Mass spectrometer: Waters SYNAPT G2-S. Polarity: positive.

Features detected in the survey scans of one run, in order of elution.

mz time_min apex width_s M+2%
110.009 22.17 7.2e2 3 -
191.105 22.19 3.5e2 16 -
166.159 22.20 6.6e2 9 -
133.087 22.23 3.8e2 3 -
171.149 22.24 5.2e2 5 -
177.127 22.25 4.6e2 6 -
214.919 22.25 3.6e2 4 -
171.118 22.25 4.3e2 1 -
233.161 22.26 4.5e2 3 -
119.087 22.26 4.6e2 1 -
279.094 22.27 4.0e2 2 -
195.139 22.27 3.5e2 6 -
195.157 22.27 1.0e3 9 -
192.140 22.28 4.3e2 3 -
149.060 22.29 8.4e2 7 -
95.086 22.29 4.0e2 2 -
171.120 22.30 5.5e2 5 -
616.321 22.30 5.4e2 1 -
194.121 22.33 4.2e2 2 -
195.137 22.33 4.4e2 5 -
238.165 22.33 3.8e2 6 -
237.162 22.34 4.8e2 1 -
235.170 22.36 5.0e2 3 -
616.314 22.36 6.2e2 5 -
171.115 22.37 3.8e2 2 -
137.096 22.38 3.7e2 7 -
192.136 22.39 3.8e2 2 -
235.166 22.39 3.6e2 4 -
105.071 22.41 3.9e2 2 -
238.178 22.41 3.9e2 2 -
138.092 22.43 3.8e2 3 -
171.120 22.44 6.0e2 12 -
195.138 22.44 4.2e2 5 -
195.120 22.44 3.5e2 3 -
149.060 22.46 8.0e2 17 -
235.169 22.46 5.6e2 6 -
238.165 22.46 4.0e2 3 -
198.940 22.47 5.9e2 4 -
171.122 22.49 4.5e2 2 -
195.185 22.49 4.5e2 3 -
121.101 22.50 3.8e2 2 -
279.096 22.50 3.6e2 5 -
105.074 22.51 3.8e2 1 -
233.078 22.52 9.6e2 17 -
217.106 22.52 5.0e2 5 -
171.123 22.53 4.4e2 4 -
235.170 22.55 5.3e2 4 -
162.092 22.55 3.9e2 1 -
171.150 22.56 8.5e2 2 -
176.107 22.57 3.6e2 5 -
235.168 22.57 5.1e2 4 -
226.178 22.58 5.1e2 3 -
192.138 22.58 4.8e2 7 -
238.167 22.58 3.7e2 4 -
195.138 22.60 4.2e2 5 -
84.961 22.61 1.0e3 1 -
217.104 22.61 4.1e2 3 -
194.117 22.62 3.7e2 7 -
169.134 22.63 4.3e2 7 -
171.149 22.64 6.0e2 7 -
235.168 22.64 5.2e2 5 -
119.087 22.64 3.5e2 5 -
279.093 22.65 4.9e2 4 -
123.082 22.65 4.1e2 2 -
195.157 22.65 3.5e2 4 -
198.939 22.65 4.5e2 2 -
696.427 22.71 4.5e2 6 -
235.170 22.72 5.2e2 10 -
149.024 22.73 8.5e2 4 -
121.040 22.73 3.9e2 4 -
696.435 22.75 8.5e2 5 -
89.060 22.75 3.8e2 4 -
195.138 22.75 4.7e2 5 -
137.097 22.75 3.5e2 9 -
340.209 22.76 5.8e2 2 -
177.128 22.76 4.9e2 3 -
171.120 22.76 5.7e2 9 -
173.079 22.77 4.0e2 4 -
217.104 22.77 4.9e2 2 -
218.157 22.78 3.6e2 1 -
178.142 22.78 3.5e2 1 -
696.445 22.78 5.0e2 1 -
133.085 22.79 4.1e2 2 -
258.150 22.79 4.2e2 4 -
307.199 22.81 4.4e2 1 -
340.206 22.81 3.8e2 3 -
226.180 22.82 8.0e2 20 -
576.318 22.83 4.1e2 5 -
279.091 22.83 3.5e2 3 -
169.087 22.84 4.0e2 2 -
729.716 22.84 3.8e2 1 -
192.137 22.86 4.4e2 5 -
217.105 22.86 4.6e2 5 -
177.126 22.88 4.5e2 6 -
161.097 22.93 4.8e2 12 -
159.098 22.94 3.9e2 4 -
279.093 22.95 4.7e2 7 -
233.077 22.95 4.4e2 1 -
238.172 22.97 4.4e2 2 -
161.096 22.97 4.4e2 4 -
110.009 22.98 5.7e2 3 -
673.701 22.98 3.9e2 3 -
123.081 22.99 5.4e2 3 -
159.099 23.00 5.3e2 1 -
248.162 23.00 3.6e2 18 -
137.097 23.01 4.1e2 9 -
229.141 23.02 4.4e2 2 -
68.983 23.02 4.3e2 5 -
279.093 23.03 3.6e2 9 -
84.960 23.05 1.1e3 35 -
195.123 23.05 3.5e2 2 -
159.081 23.06 4.9e2 4 -
217.104 23.06 4.1e2 2 -
123.056 23.07 3.9e2 1 -
209.175 23.07 3.6e2 1 -
134.119 23.08 3.7e2 1 -
173.079 23.08 3.7e2 9 -
307.202 23.09 3.8e2 2 -
237.172 23.12 1.0e3 3 -
235.171 23.13 5.7e2 3 -
248.162 23.16 4.0e2 3 -
295.151 23.17 3.8e2 3 -
660.341 23.18 5.7e2 6 -
678.704 23.19 3.6e2 1 -
279.093 23.21 3.5e2 3 -
678.362 23.21 5.0e2 2 -
235.169 23.22 6.2e2 9 -
248.163 23.23 4.0e2 2 -
711.376 23.24 5.6e2 2 -
119.087 23.28 3.5e2 4 -
123.081 23.28 5.6e2 4 -
238.167 23.28 4.3e2 3 -
217.107 23.28 3.8e2 2 -
705.389 23.29 3.6e2 2 -
68.983 23.31 4.4e2 2 -
198.940 23.31 6.2e2 3 -
171.149 23.31 7.9e2 3 -
161.096 23.32 4.0e2 7 -
217.107 23.34 3.7e2 4 -
194.118 23.34 4.2e2 2 -
235.169 23.35 4.8e2 9 -
159.100 23.35 5.9e2 6 -
217.103 23.41 5.8e2 1 -
362.221 23.41 4.0e2 2 -
740.464 23.41 5.3e2 4 -
740.455 23.43 4.9e2 5 -
133.086 23.43 3.9e2 3 -
752.400 23.44 3.6e2 3 -
177.127 23.45 6.6e2 2 -
279.093 23.45 4.1e2 9 -
149.060 23.45 3.7e2 6 -
209.190 23.46 4.4e2 1 -
632.022 23.46 3.9e2 2 -
238.166 23.46 5.7e2 3 -
673.697 23.47 4.4e2 1 -
678.364 23.47 3.9e2 2 -
121.040 23.49 3.6e2 2 -
194.117 23.54 5.4e2 2 -
238.167 23.55 4.6e2 7 -
101.009 23.55 3.5e2 4 -
161.096 23.55 3.9e2 6 -
706.393 23.56 4.2e2 2 -
226.179 23.58 6.9e2 3 -
253.142 23.58 3.5e2 4 -
209.117 23.59 3.7e2 2 -
267.158 23.60 3.8e2 3 -
149.061 23.60 3.5e2 4 -
209.153 23.64 4.5e2 5 -
123.082 23.64 3.8e2 4 -
171.121 23.65 6.7e2 4 -
237.166 23.65 1.1e3 1 -
159.117 23.65 4.3e2 1 -
179.107 23.66 3.8e2 3 -
109.065 23.67 4.1e2 3 -
173.079 23.67 3.9e2 13 -
105.074 23.67 3.6e2 4 -
253.140 23.68 3.7e2 2 -
768.390 23.69 3.7e2 1 -
159.082 23.69 3.6e2 1 -
161.097 23.70 6.4e2 4 -
171.149 23.72 5.7e2 8 -
217.105 23.73 4.7e2 1 -
110.009 23.75 6.6e2 3 -
194.118 23.75 4.3e2 4 -
171.120 23.76 8.4e2 3 -
214.916 23.79 4.2e2 4 -
226.181 23.79 8.1e2 2 -
235.169 23.80 6.1e2 6 -
238.165 23.82 4.4e2 1 -
217.106 23.83 4.1e2 2 -
238.165 23.87 5.2e2 6 -
149.060 23.87 4.2e2 5 -
198.941 23.88 3.9e2 1 -
123.081 23.89 5.2e2 6 -
704.358 23.89 4.8e2 3 -
68.982 23.91 3.6e2 2 -
84.960 23.92 1.1e3 37 -
704.369 23.94 5.6e2 5 -
258.148 23.95 4.2e2 1 -
194.117 23.95 3.7e2 14 -
177.127 23.96 4.3e2 3 -
756.404 23.98 4.5e2 1 -
279.093 23.98 4.4e2 2 -
233.161 23.98 4.0e2 2 -
133.086 24.02 3.8e2 3 -
195.123 24.03 3.5e2 2 -
253.141 24.03 3.7e2 5 -
678.362 24.03 3.6e2 2 -
384.234 24.05 6.3e2 3 -
784.486 24.06 3.6e2 7 -
149.023 24.07 7.9e2 10 -
286.237 24.07 3.7e2 4 -
198.940 24.10 4.6e2 7 -
238.166 24.12 4.6e2 5 -
171.119 24.12 7.7e2 5 -
235.169 24.12 6.4e2 4 -
194.118 24.12 3.8e2 10 -
110.009 24.13 5.9e2 6 -
279.093 24.13 4.9e2 7 -
171.149 24.15 6.0e2 5 -
247.179 24.15 4.7e2 2 -
258.148 24.16 4.8e2 1 -
166.159 24.17 4.0e2 2 -
149.060 24.17 4.0e2 5 -
247.175 24.17 3.5e2 3 -
217.107 24.18 5.2e2 3 -
238.170 24.18 4.2e2 3 -
329.186 24.19 3.8e2 3 -
258.147 24.19 3.6e2 2 -
253.141 24.19 3.6e2 2 -
159.100 24.20 7.1e2 16 -
248.162 24.22 7.3e2 3 -
233.161 24.22 4.5e2 1 -
509.800 24.22 4.4e2 1 -
329.182 24.23 3.6e2 3 -
179.106 24.23 3.6e2 3 -
217.106 24.25 4.2e2 5 -
105.073 24.26 3.7e2 5 -
664.372 24.30 3.9e2 3 -
149.024 24.30 7.2e2 11 -
308.207 24.30 3.7e2 6 -
198.940 24.31 4.9e2 4 -
749.084 24.31 4.1e2 3 -
149.060 24.34 3.7e2 6 -
509.798 24.34 3.7e2 6 -
101.009 24.35 5.1e2 2 -
194.118 24.36 3.6e2 3 -
137.097 24.36 3.5e2 10 -
233.162 24.37 4.7e2 4 -
716.061 24.37 5.7e2 2 -
123.081 24.37 5.1e2 6 -
159.100 24.39 6.2e2 12 -
133.087 24.39 4.4e2 6 -
225.147 24.40 4.4e2 1 -
195.185 24.40 4.2e2 4 -
238.165 24.41 5.8e2 2 -
247.177 24.42 4.6e2 1 -
235.169 24.42 5.5e2 4 -
217.105 24.42 5.5e2 3 -
159.117 24.42 3.8e2 1 -
258.150 24.43 6.3e2 3 -
279.092 24.43 4.0e2 2 -
159.101 24.43 5.1e2 5 -
233.165 24.45 4.5e2 3 -
279.094 24.46 4.5e2 7 -
209.172 24.46 3.5e2 4 -
225.196 24.46 9.9e2 7 -
238.176 24.46 4.1e2 1 -
247.178 24.47 3.8e2 7 -
308.204 24.48 4.9e2 4 -
159.083 24.48 3.5e2 4 -
249.166 24.49 3.8e2 4 -
134.118 24.49 3.8e2 8 -
127.113 24.49 3.6e2 2 -
235.170 24.50 7.5e2 1 -
177.127 24.51 4.4e2 7 -
238.167 24.52 4.2e2 2 -
105.073 24.52 3.6e2 5 -
748.393 24.59 6.4e2 3 -
235.168 24.59 4.0e2 5 -
238.171 24.59 3.6e2 2 -
279.092 24.59 3.9e2 3 -
171.120 24.60 8.2e2 18 -
210.157 24.60 5.1e2 2 -
181.159 24.60 4.5e2 2 -
235.170 24.63 5.6e2 5 -
238.163 24.63 4.8e2 4 -
414.759 24.64 6.4e2 3 -
161.096 24.64 4.7e2 4 -
209.173 24.64 4.1e2 1 -
228.231 24.66 5.2e2 2 -
173.080 24.66 3.9e2 9 -
227.185 24.66 6.6e2 3 -
133.087 24.66 3.8e2 1 -
406.245 24.66 3.7e2 2 -
415.259 24.67 3.8e2 6 -
228.235 24.67 3.6e2 1 -
227.183 24.71 8.7e2 12 -
198.939 24.72 4.6e2 1 -
258.148 24.72 4.9e2 3 -
540.326 24.72 3.6e2 2 -
279.094 24.73 5.2e2 1 -
225.196 24.73 5.1e2 2 -
215.127 24.74 3.5e2 2 -
177.127 24.76 4.8e2 2 -
121.040 24.76 3.8e2 8 -
169.134 24.77 3.9e2 5 -
258.149 24.82 5.9e2 9 -
68.983 24.82 4.7e2 6 -
210.157 24.82 4.9e2 4 -
279.092 24.83 3.9e2 5 -
149.023 24.84 6.9e2 12 -
288.958 24.87 7.0e2 2 -
198.940 24.87 4.3e2 6 -
268.965 24.87 3.7e2 2 -
214.916 24.87 3.6e2 2 -
279.095 24.88 3.9e2 3 -
224.964 24.90 3.6e2 3 -
225.148 24.90 4.1e2 3 -
161.096 24.91 4.9e2 4 -
139.051 24.91 3.9e2 1 -
357.210 24.91 3.8e2 4 -
224.966 24.93 6.5e2 4 -
195.138 24.94 3.5e2 5 -
159.100 24.95 5.1e2 9 -
194.155 24.96 7.8e2 2 -
198.941 24.96 4.0e2 3 -
149.024 24.97 7.5e2 12 -
235.168 24.98 5.1e2 7 -
258.148 24.98 3.7e2 6 -
125.060 24.99 4.2e2 1 -
171.149 25.00 6.1e2 3 -
179.106 25.03 3.8e2 4 -
238.165 25.05 6.4e2 10 -
288.955 25.05 1.0e3 23 -
125.000 25.05 4.3e2 7 -
173.079 25.06 4.0e2 8 -
279.094 25.07 4.2e2 1 -
194.120 25.07 3.6e2 8 -
114.092 25.07 3.5e2 2 -
259.151 25.07 4.4e2 2 -
258.151 25.09 3.5e2 2 -
159.083 25.10 3.8e2 4 -
227.181 25.11 5.4e2 2 -
553.826 25.11 4.2e2 1 -
194.118 25.11 3.6e2 10 -
194.154 25.13 6.6e2 1 -
186.992 25.13 4.1e2 4 -
258.147 25.13 3.7e2 3 -
160.977 25.14 3.5e2 4 -
436.776 25.16 4.8e2 1 -
159.100 25.16 5.5e2 13 -
270.964 25.17 7.6e2 4 -
238.172 25.17 3.7e2 2 -
562.341 25.17 5.6e2 14 -
553.831 25.17 6.6e2 1 -
227.184 25.17 6.1e2 3 -
235.168 25.18 5.4e2 1 -
208.171 25.18 6.4e2 6 -
792.414 25.18 5.2e2 1 -
217.104 25.18 5.1e2 7 -
227.186 25.18 3.7e2 1 -
445.285 25.19 4.0e2 5 -
238.164 25.21 6.2e2 2 -
436.772 25.21 3.9e2 6 -
225.148 25.21 3.5e2 2 -
210.158 25.23 4.3e2 5 -
553.824 25.23 4.7e2 4 -
279.093 25.23 4.2e2 8 -
219.138 25.23 3.7e2 6 -
237.195 25.24 4.1e2 9 -
228.231 25.27 4.1e2 5 -
272.961 25.29 3.5e2 2 -
110.009 25.30 5.6e2 7 -
217.106 25.30 4.5e2 2 -
161.096 25.30 4.5e2 8 -
248.159 25.30 5.2e2 3 -
268.965 25.31 6.8e2 11 -
123.081 25.33 6.2e2 6 -
198.940 25.33 3.9e2 2 -
160.977 25.33 3.7e2 4 -
227.184 25.33 7.1e2 4 -
224.966 25.33 6.2e2 6 -
235.169 25.34 6.2e2 5 -
184.169 25.34 3.5e2 3 -
194.154 25.35 4.9e2 5 -
173.080 25.35 3.7e2 3 -
238.166 25.37 7.4e2 4 -
222.969 25.38 9.5e2 40 -
331.209 25.39 4.6e2 4 -
177.128 25.39 4.1e2 3 -
121.041 25.39 3.9e2 2 -
194.117 25.40 4.4e2 1 -
238.171 25.41 4.1e2 4 -
238.166 25.42 7.0e2 3 -
540.329 25.43 3.5e2 2 -
159.100 25.43 5.6e2 5 -
194.153 25.45 4.6e2 2 -
219.137 25.45 3.8e2 5 -
238.163 25.47 6.8e2 4 -
